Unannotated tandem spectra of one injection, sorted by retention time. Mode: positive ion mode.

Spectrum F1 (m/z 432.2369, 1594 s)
376.2475  88
375.2437  69
317.3236  14
312.2970  31
311.2941  20
299.3132  100
298.3091  34
289.2924  20
159.1015  25
98.9842  13

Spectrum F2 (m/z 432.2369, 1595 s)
415.2204  47
414.3088  32
396.3109  13
376.2585  72
375.2468  100
320.9168  12
312.2964  14
311.3294  16
299.3346  52
298.2914  21

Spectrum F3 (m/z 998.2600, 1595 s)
981.2051  15
979.9426  2
642.2514  21
641.3842  5
640.3243  12
624.2553  100
623.3132  28
622.2622  63
342.0892  3
340.0753  5

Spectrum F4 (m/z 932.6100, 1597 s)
915.6038  19
914.6826  100
903.6772  38
876.6192  23
785.5906  16
691.3541  31
628.6835  14
627.6390  59
287.9940  14
286.9305  82

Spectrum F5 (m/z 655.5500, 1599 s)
655.5462  63
637.5522  42
599.3783  42
370.2559  100
369.2487  75
342.2723  94
341.2825  91
267.2161  38
201.0932  37
185.0611  39

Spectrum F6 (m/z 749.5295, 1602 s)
732.5202  13
731.5584  77
719.4313  73
714.4946  12
713.5006  18
661.5226  16
577.5527  11
564.5112  30
253.0640  15
184.0144  100

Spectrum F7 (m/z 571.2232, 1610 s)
562.8766  7
554.0994  100
552.5125  4
515.3315  8
514.4014  2
339.9667  12
311.2628  2
298.2749  1
197.1114  18

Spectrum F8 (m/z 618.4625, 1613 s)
602.0904  4
601.3520  100
600.5136  22
599.7755  3
583.4375  4
562.4933  3
531.3580  8
529.2822  5
342.3136  2
279.2160  2

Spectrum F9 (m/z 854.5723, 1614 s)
837.6299  39
836.6481  100
835.6757  25
819.6454  19
794.5748  19
669.6467  16
655.6019  58
628.5726  15
544.3734  51
184.0769  36

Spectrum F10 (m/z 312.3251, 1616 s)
312.3257  60
295.2659  20
294.2558  100
284.2124  4
277.2828  8
276.2499  6
268.2404  5
256.2211  9
220.1762  4
183.0753  4

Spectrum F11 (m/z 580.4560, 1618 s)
563.4556  2
562.4709  30
547.4959  2
524.4888  1
337.1695  10
281.0814  2
271.2250  2
270.2454  100
266.2229  2
237.0765  2

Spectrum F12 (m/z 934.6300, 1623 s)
917.7205  9
916.6744  32
905.6967  10
898.6834  7
749.6408  6
676.5517  9
674.5590  100
673.6183  16
652.5868  15
282.9841  18

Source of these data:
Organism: Homo sapiens
MS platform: LTQ Orbitrap Velos
Preparation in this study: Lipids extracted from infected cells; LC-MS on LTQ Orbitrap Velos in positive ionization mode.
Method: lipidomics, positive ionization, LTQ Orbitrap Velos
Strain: 2B4
Treatment: icSARS-CoV delta ORF6 mutant infection
Dose: MOI 5
Material: cells
Time: 48 h post-infection
Project: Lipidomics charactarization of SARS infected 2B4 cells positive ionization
